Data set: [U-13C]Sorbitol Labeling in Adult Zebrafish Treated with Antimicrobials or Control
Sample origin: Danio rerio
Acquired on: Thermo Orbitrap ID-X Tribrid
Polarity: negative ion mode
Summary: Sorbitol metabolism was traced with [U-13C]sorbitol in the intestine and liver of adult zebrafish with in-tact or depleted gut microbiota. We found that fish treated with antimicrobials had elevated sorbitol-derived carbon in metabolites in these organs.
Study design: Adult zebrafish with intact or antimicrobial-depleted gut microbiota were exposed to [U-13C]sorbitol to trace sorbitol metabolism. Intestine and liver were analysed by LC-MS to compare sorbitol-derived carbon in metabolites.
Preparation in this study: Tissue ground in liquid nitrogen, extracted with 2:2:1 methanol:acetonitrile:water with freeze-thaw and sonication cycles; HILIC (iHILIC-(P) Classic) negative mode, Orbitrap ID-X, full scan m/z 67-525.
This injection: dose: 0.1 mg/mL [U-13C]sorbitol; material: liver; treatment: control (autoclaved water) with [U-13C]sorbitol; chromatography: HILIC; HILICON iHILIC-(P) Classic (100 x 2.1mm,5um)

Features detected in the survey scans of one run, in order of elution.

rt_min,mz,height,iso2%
8.33,292.035,4.0e3,-
8.33,87.009,3.7e3,-
8.34,116.072,4.4e3,-
8.35,99.009,4.1e4,-
8.35,328.071,8.9e3,-
8.35,132.067,4.3e3,-
8.36,103.041,6.5e3,-
8.36,167.023,4.8e3,-
8.37,126.011,3.6e4,-
8.38,125.007,3.2e4,-
8.40,249.015,6.4e3,-
8.40,123.997,6.1e3,-
8.41,124.065,5.8e3,-
8.41,123.974,3.6e3,-
8.42,124.041,3.1e3,-
8.42,80.965,3.1e3,-
8.43,206.010,1.1e4,-
8.43,127.897,4.6e3,-
8.43,252.023,3.3e3,-
8.44,81.953,6.6e3,-
8.44,173.423,5.8e3,-
8.44,374.038,3.9e3,-
8.45,271.004,1.8e4,-
8.45,81.954,6.3e3,-
8.45,150.024,5.8e3,-
8.45,128.008,3.1e3,-
8.46,499.053,8.0e4,14
8.46,250.025,3.2e4,10
8.46,624.068,1.3e4,21
8.46,250.021,1.1e4,-
8.46,150.023,1.1e4,-
8.46,131.036,7.2e3,-
8.46,106.981,5.7e3,-
8.46,118.051,4.8e3,-
8.47,175.025,3.2e3,-
8.49,125.007,7.8e4,-
8.49,106.981,6.4e3,-
8.49,130.088,6.4e3,-
8.51,249.011,3.1e3,-
8.51,154.062,1.5e4,-
